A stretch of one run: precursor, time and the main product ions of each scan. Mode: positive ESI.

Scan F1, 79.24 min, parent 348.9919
179.094:10,
195.115:20,
273.105:10,
289.354:14,
291.200:21,
305.225:13,
308.035:10,
313.250:16,
331.322:100,
332.356:12

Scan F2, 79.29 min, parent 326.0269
123.042:5,
181.118:5,
224.223:4,
265.969:100,
267.086:41,
268.023:5,
284.146:7,
307.374:13,
308.261:36,
309.240:17

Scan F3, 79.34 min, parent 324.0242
123.105:12,
180.128:27,
264.097:100,
265.087:96,
266.121:23,
267.238:13,
282.237:15,
305.367:41,
306.263:81,
307.296:49

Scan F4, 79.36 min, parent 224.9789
137.058:10,
149.116:11,
165.176:18,
166.935:9,
168.072:10,
179.086:22,
183.090:16,
183.924:9,
207.093:100,
208.086:16

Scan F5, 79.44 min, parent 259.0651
133.087:21,
156.978:56,
177.219:36,
185.091:37,
199.200:42,
201.108:18,
215.238:23,
217.175:49,
241.236:100,
242.264:31

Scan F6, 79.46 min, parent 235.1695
108.867:3,
119.002:4,
175.065:11,
177.170:6,
179.112:28,
189.170:9,
192.989:100,
207.157:7,
217.150:43,
218.221:7

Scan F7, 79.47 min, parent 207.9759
96.978:1,
130.904:1,
139.874:1,
151.123:2,
157.963:1,
164.020:1,
166.087:4,
166.944:1,
190.123:2,
207.976:100

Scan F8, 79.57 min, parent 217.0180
59.088:26,
143.128:13,
155.047:72,
158.091:13,
158.988:32,
172.981:100,
174.000:22,
175.071:27,
189.198:19,
199.157:95

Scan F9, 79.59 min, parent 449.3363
141.032:32,
142.126:36,
289.335:13,
290.266:22,
291.225:23,
308.315:12,
309.232:16,
389.172:30,
391.243:20,
431.359:100

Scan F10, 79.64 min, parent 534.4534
449.140:15,
474.433:36,
475.228:56,
476.459:28,
477.368:16,
499.298:34,
506.679:14,
516.507:100,
517.550:47,
525.240:25

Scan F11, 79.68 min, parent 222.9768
139.136:9,
149.058:13,
163.068:24,
177.018:20,
179.110:14,
182.019:34,
187.089:9,
195.190:13,
205.101:100,
207.050:11

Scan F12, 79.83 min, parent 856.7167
183.971:100,
573.298:10,
592.660:8,
599.603:17,
673.835:9,
769.553:8,
796.108:15,
797.766:27,
838.608:13,
839.786:13

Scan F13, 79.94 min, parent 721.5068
184.136:40,
605.459:37,
611.900:40,
636.453:31,
661.348:100,
662.695:40,
663.494:30,
685.376:47,
703.733:96,
704.713:49

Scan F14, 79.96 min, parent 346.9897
95.089:17,
189.107:17,
203.207:16,
259.131:25,
286.941:40,
289.185:21,
290.305:27,
303.348:19,
305.236:27,
329.263:100

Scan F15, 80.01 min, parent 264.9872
95.086:2,
97.101:3,
135.117:2,
221.993:5,
222.977:100,
223.978:73,
224.979:23,
247.242:6,
264.987:81

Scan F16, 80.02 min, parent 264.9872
111.119:6,
123.143:7,
125.115:6,
135.101:6,
149.111:9,
151.156:11,
177.170:9,
205.156:14,
219.193:5,
247.226:100

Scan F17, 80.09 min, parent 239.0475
116.968:48,
117.971:16,
138.001:100,
156.011:11,
162.001:45,
179.027:93,
180.995:60,
182.154:19,
196.040:38,
197.041:81

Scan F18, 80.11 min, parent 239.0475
124.035:10,
133.062:16,
179.029:100,
181.146:11,
182.187:9,
193.191:10,
196.041:27,
197.030:81,
221.220:59,
222.191:12

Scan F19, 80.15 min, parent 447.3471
85.049:22,
99.062:17,
141.078:75,
148.972:7,
287.722:3,
289.104:100,
307.182:34,
429.441:4,
431.221:3

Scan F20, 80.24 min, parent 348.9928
104.992:66,
134.921:51,
185.945:55,
288.984:100,
331.241:53,
331.292:55

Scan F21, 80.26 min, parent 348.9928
133.032:10,
149.038:7,
163.180:7,
247.198:12,
261.265:10,
289.142:28,
291.229:13,
307.220:14,
331.234:100,
332.253:18

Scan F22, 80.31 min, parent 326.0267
237.239:5,
252.206:6,
266.037:100,
267.010:47,
282.157:7,
283.098:5,
284.204:6,
307.265:10,
308.267:41,
309.212:25

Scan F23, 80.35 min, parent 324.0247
111.080:10,
180.063:11,
264.081:97,
265.140:100,
266.127:29,
282.129:9,
282.999:11,
288.299:13,
306.327:94,
307.278:28

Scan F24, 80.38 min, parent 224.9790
99.090:8,
123.049:7,
165.109:14,
167.010:6,
168.146:12,
179.086:10,
183.125:16,
183.984:12,
189.183:8,
207.133:100

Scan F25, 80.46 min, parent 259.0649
129.123:18,
177.088:17,
199.050:43,
201.021:19,
203.033:23,
217.049:86,
223.108:33,
231.200:30,
241.242:100,
242.109:29

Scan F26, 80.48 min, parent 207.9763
124.936:1,
140.987:1,
148.114:2,
151.122:2,
166.086:4,
190.123:2,
190.158:1,
202.935:1,
207.976:100

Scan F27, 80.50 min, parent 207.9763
123.966:12,
136.061:8,
147.993:41,
164.151:17,
166.217:15,
167.029:14,
180.218:37,
182.173:9,
190.187:100,
191.137:95

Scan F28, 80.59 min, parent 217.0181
155.036:67,
157.078:63,
158.030:22,
159.073:10,
161.163:10,
173.007:82,
175.142:14,
189.091:7,
199.009:100,
200.173:22

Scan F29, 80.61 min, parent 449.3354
141.052:46,
142.138:30,
290.203:41,
291.150:52,
308.275:19,
309.273:20,
389.318:34,
391.405:17,
431.381:100,
433.264:14

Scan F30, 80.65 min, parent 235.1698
134.974:7,
148.902:6,
157.028:6,
175.059:22,
177.126:11,
179.057:15,
189.139:6,
193.075:100,
217.108:39,
218.028:8

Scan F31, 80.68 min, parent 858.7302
184.008:100,
573.771:4,
576.401:4,
584.991:4,
675.817:3,
686.658:3,
771.086:4,
798.619:11,
799.716:6,
841.159:31

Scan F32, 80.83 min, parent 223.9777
110.148:19,
125.052:18,
152.051:44,
163.964:82,
165.056:29,
167.043:21,
182.020:20,
182.981:21,
206.134:100,
207.148:23

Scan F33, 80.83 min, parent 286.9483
104.992:100,
124.999:2,
177.068:28,
204.957:4,
224.968:5

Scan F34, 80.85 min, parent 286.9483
104.928:100,
177.130:22,
199.196:6,
204.902:7,
227.162:18,
242.898:10,
244.152:7,
259.238:10,
269.249:45,
270.151:7

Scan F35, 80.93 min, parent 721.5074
459.222:34,
580.922:34,
597.726:43,
627.656:31,
661.587:93,
662.621:40,
663.759:43,
703.025:33,
703.656:100,
704.682:58

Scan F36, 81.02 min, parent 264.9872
97.101:2,
109.101:2,
135.117:2,
221.993:5,
222.977:100,
223.978:72,
224.979:23,
247.242:7,
247.972:2,
264.987:79

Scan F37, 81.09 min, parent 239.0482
116.968:54,
117.971:16,
138.001:100,
138.985:13,
162.001:45,
179.027:51,
180.995:54,
182.154:18,
196.040:29,
197.041:57

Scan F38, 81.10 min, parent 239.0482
177.064:5,
178.993:100,
180.045:6,
181.138:5,
193.181:6,
195.996:18,
196.992:38,
203.140:5,
221.118:36,
222.168:11

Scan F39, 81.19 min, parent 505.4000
386.861:9,
420.003:8,
421.100:8,
445.474:30,
447.410:24,
459.548:10,
487.457:100,
488.459:37,
496.869:38,
497.568:13

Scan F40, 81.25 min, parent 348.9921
104.992:36,
151.148:38,
173.828:29,
180.232:40,
251.792:34,
288.982:100,
293.029:32,
347.230:37

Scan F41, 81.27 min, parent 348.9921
179.082:6,
193.214:5,
261.276:5,
288.985:14,
291.159:6,
303.204:6,
307.153:5,
307.936:5,
331.233:100,
332.184:10

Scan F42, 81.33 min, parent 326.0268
238.198:7,
241.100:5,
251.227:5,
266.054:100,
267.002:44,
268.098:8,
297.893:6,
307.371:16,
308.348:47,
309.280:19

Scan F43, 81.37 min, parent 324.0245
179.140:8,
261.288:9,
263.972:77,
264.960:84,
265.998:28,
282.119:11,
288.185:9,
305.254:21,
306.194:100,
307.195:35

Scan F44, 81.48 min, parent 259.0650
185.187:51,
199.217:40,
203.141:87,
213.086:31,
215.268:51,
217.102:100,
225.236:32,
231.187:45,
241.202:95,
242.209:71

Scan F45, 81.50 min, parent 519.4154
283.124:10,
414.394:8,
434.193:8,
459.212:34,
460.183:11,
461.250:21,
475.289:9,
483.577:9,
501.564:100,
502.498:18

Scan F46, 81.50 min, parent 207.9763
148.113:1,
157.845:1,
166.087:4,
166.947:2,
177.134:1,
188.965:1,
190.123:4,
190.158:2,
191.118:1,
207.976:100

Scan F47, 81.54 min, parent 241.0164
140.951:5,
171.183:4,
181.017:100,
181.970:62,
183.010:10,
195.234:12,
199.107:9,
205.221:11,
223.120:47,
224.221:9

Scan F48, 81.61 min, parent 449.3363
100.040:14,
141.032:30,
142.047:26,
142.891:17,
290.220:42,
291.157:39,
389.156:17,
391.082:25,
431.396:100,
449.332:74

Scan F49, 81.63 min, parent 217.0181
59.077:15,
86.905:10,
111.125:11,
155.038:52,
157.053:65,
171.118:11,
173.117:100,
173.889:11,
175.074:22,
199.106:97

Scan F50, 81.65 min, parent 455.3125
297.155:4,
325.286:5,
370.427:4,
371.134:14,
373.177:10,
395.287:15,
397.301:7,
437.330:31,
438.474:11,
455.308:100

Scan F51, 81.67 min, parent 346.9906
187.054:35,
198.878:23,
233.060:30,
235.200:25,
265.237:26,
287.180:27,
289.143:48,
305.040:24,
311.273:30,
329.373:100

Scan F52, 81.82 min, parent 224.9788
124.128:7,
165.128:25,
167.153:8,
168.072:6,
179.126:35,
183.155:27,
184.059:18,
189.143:16,
207.178:100,
208.166:19

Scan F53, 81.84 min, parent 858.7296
184.002:100,
184.873:7,
601.785:7,
656.586:9,
773.494:13,
798.325:5,
798.980:8,
800.146:10,
841.004:27,
841.796:9

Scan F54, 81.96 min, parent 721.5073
184.102:30,
519.544:28,
593.042:21,
639.467:19,
648.079:21,
661.446:84,
663.461:61,
703.012:45,
703.880:100,
704.737:19

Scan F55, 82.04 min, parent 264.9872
97.101:2,
221.993:4,
222.977:100,
223.978:74,
224.979:22,
247.243:6,
264.987:78

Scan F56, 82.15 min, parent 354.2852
103.031:100,
175.024:58,
267.102:5,
294.117:7,
295.193:5,
296.122:3,
297.217:5,
311.201:4,
336.373:26,
337.300:25

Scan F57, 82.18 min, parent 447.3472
85.039:25,
99.002:20,
141.013:79,
148.961:6,
289.049:100,
307.205:34,
429.298:4,
431.131:3

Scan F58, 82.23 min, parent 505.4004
249.127:10,
423.215:21,
443.357:10,
445.222:38,
446.242:12,
447.368:18,
459.526:11,
487.537:100,
488.526:26,
497.200:21

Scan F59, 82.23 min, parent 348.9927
141.008:37,
186.830:35,
193.236:46,
238.903:37,
238.921:34,
267.970:47,
288.983:100,
293.292:37,
323.344:34

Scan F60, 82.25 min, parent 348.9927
97.091:9,
165.162:9,
187.167:15,
223.198:9,
261.123:10,
267.064:11,
289.134:24,
331.227:100,
332.272:21,
340.345:25

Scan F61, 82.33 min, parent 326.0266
222.994:2,
223.978:4,
224.979:34,
266.006:43,
266.990:100

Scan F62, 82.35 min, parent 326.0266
182.055:5,
194.210:7,
211.145:6,
252.244:6,
265.969:100,
267.024:53,
280.160:4,
284.265:12,
308.321:44,
309.317:10

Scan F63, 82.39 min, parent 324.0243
137.132:14,
180.060:16,
252.263:15,
263.974:96,
265.100:88,
266.070:20,
282.107:13,
305.263:29,
306.244:100,
307.294:50

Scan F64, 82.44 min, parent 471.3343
271.283:28,
286.966:24,
331.229:18,
386.165:21,
387.069:23,
389.143:22,
411.246:40,
413.262:27,
453.377:100,
454.299:51

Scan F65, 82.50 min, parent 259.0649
133.089:17,
145.035:13,
156.930:27,
199.172:48,
213.143:22,
216.994:100,
223.160:33,
231.198:37,
241.234:76,
249.852:28

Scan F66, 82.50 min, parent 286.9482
104.992:100,
177.068:23,
204.956:2,
224.965:3

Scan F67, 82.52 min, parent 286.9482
104.938:100,
122.979:9,
177.090:22,
205.039:9,
226.984:12,
228.977:13,
241.236:10,
245.008:12,
269.174:33,
270.061:18

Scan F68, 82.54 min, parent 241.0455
171.185:7,
181.007:100,
181.965:72,
183.006:14,
195.239:8,
199.229:8,
200.016:4,
205.149:7,
223.151:56,
224.220:5

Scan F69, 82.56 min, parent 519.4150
435.236:9,
437.157:9,
438.215:12,
459.474:22,
461.320:22,
462.380:9,
475.315:9,
490.477:10,
501.565:100,
502.504:21

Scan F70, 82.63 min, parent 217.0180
114.033:13,
129.072:19,
155.044:79,
157.059:100,
161.103:14,
173.157:77,
174.131:8,
175.144:12,
199.078:74,
201.186:9

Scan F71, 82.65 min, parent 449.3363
141.107:22,
142.074:29,
290.255:29,
291.207:34,
309.244:15,
389.371:28,
390.427:14,
391.330:24,
431.375:100,
432.328:22

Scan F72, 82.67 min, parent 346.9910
195.138:15,
207.121:9,
235.247:9,
262.120:8,
287.171:24,
289.021:14,
291.065:9,
311.338:11,
329.249:100,
330.220:20

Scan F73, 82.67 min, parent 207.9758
160.938:1,
166.086:4,
166.123:2,
174.146:1,
180.205:1,
190.158:2,
207.976:100

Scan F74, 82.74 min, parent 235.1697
123.053:4,
175.067:17,
176.128:4,
177.143:7,
179.126:15,
180.051:3,
192.997:100,
207.209:4,
217.164:29,
218.146:6

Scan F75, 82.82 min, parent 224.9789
151.129:16,
165.154:24,
166.026:8,
179.093:16,
182.106:7,
183.135:12,
183.996:9,
189.197:14,
207.150:100,
208.195:15

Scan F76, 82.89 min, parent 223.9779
116.054:14,
138.082:13,
152.082:17,
164.037:100,
181.174:21,
182.067:31,
205.132:9,
206.195:38,
207.064:49,
208.069:16

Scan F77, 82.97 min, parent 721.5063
184.024:26,
469.280:19,
595.552:19,
636.428:21,
661.037:33,
661.684:38,
662.926:44,
703.785:100,
704.701:35,
713.216:19

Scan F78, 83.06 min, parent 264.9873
97.101:2,
135.117:2,
221.993:5,
222.977:100,
223.978:67,
224.979:22,
247.243:7,
264.987:75

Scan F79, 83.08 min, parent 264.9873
81.037:6,
109.122:8,
111.026:6,
135.029:9,
149.132:10,
151.066:9,
177.105:12,
191.239:8,
205.077:8,
247.260:100

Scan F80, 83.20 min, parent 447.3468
85.035:23,
99.028:19,
141.037:84,
148.919:7,
289.097:100,
307.184:36,
387.156:2,
429.493:4,
431.219:4

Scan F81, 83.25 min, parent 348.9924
104.992:53,
109.101:46,
167.078:32,
169.033:32,
173.155:38,
275.917:36,
288.981:100

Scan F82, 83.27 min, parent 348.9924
149.098:21,
267.004:17,
289.130:15,
291.227:20,
305.207:13,
306.134:22,
307.203:35,
313.241:20,
314.224:11,
331.289:100

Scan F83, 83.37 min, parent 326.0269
95.087:4,
122.993:5,
238.114:6,
265.090:5,
265.988:100,
266.981:37,
284.233:9,
307.208:14,
308.195:55,
309.224:14

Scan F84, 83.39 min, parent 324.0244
123.120:10,
167.044:8,
180.156:13,
264.041:97,
265.036:81,
266.153:36,
288.352:8,
305.316:16,
306.258:100,
307.298:34

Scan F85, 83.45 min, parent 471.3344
287.036:29,
330.152:21,
383.379:41,
386.227:40,
397.302:25,
411.277:51,
413.270:58,
428.754:23,
453.399:100,
454.411:28

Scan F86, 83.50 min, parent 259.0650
157.040:18,
177.181:32,
185.069:27,
199.141:50,
200.085:22,
213.222:33,
217.093:74,
217.942:31,
241.215:100,
242.203:21

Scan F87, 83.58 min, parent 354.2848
103.021:100,
175.050:58,
270.257:4,
273.198:4,
294.201:9,
295.216:3,
296.219:3,
319.397:3,
336.274:36,
337.293:34

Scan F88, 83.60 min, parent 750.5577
364.337:55,
387.398:28,
390.325:29,
549.617:18,
665.637:13,
676.350:15,
690.489:28,
704.216:13,
732.578:100,
733.687:48

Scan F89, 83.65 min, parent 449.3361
141.105:28,
142.072:19,
290.158:34,
291.241:35,
308.373:17,
309.311:11,
389.273:29,
391.113:21,
431.446:100,
432.381:24

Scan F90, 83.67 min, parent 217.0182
111.021:7,
119.128:15,
155.149:58,
157.087:97,
157.952:25,
161.149:13,
173.180:84,
180.055:5,
182.120:9,
199.098:100

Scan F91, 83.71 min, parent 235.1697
123.110:5,
163.214:4,
172.148:5,
175.097:11,
177.077:11,
179.109:31,
189.052:8,
192.992:100,
217.222:51,
218.100:6

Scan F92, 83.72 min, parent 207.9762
98.096:2,
136.912:1,
148.112:2,
166.087:4,
190.124:2,
207.976:100

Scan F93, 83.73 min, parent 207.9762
124.066:35,
138.094:20,
162.106:24,
164.120:46,
166.123:49,
166.935:45,
180.204:46,
190.033:39,
191.043:100,
204.030:15

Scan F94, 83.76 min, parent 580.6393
268.333:6,
352.399:8,
495.789:6,
520.452:16,
521.408:9,
522.417:6,
523.410:7,
525.422:8,
562.609:100,
563.586:55

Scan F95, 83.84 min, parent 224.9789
163.043:8,
165.196:22,
167.036:15,
168.067:10,
179.159:48,
183.166:16,
184.032:12,
189.122:11,
207.182:100,
208.075:15

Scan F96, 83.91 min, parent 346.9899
187.046:17,
189.130:16,
229.235:22,
273.199:24,
287.220:11,
289.102:15,
301.174:16,
305.108:17,
329.303:100,
330.296:18

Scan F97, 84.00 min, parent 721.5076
259.187:18,
633.555:21,
636.447:33,
657.369:25,
660.450:18,
661.542:74,
663.601:34,
675.667:19,
703.622:100,
704.724:19

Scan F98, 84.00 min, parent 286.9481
95.876:2,
98.984:5,
104.992:100,
160.975:4,
177.068:45,
186.914:3,
204.960:3

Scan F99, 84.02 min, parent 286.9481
104.891:100,
177.051:23,
203.008:15,
205.024:24,
226.170:13,
227.007:11,
228.180:18,
245.163:12,
269.154:62,
270.249:32

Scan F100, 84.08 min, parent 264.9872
97.101:2,
221.993:4,
222.977:100,
223.978:75,
224.979:23,
247.242:6,
264.987:85

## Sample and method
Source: Homo sapiens
Instrument: LTQ Orbitrap Velos
Preparation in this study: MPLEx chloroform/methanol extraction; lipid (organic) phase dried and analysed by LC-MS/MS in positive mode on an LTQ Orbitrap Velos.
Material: Calu-3 2B4 cells
Treatment: icMERS-CoV infection
Time: 18 hours
Method: lipidomics, positive mode
Data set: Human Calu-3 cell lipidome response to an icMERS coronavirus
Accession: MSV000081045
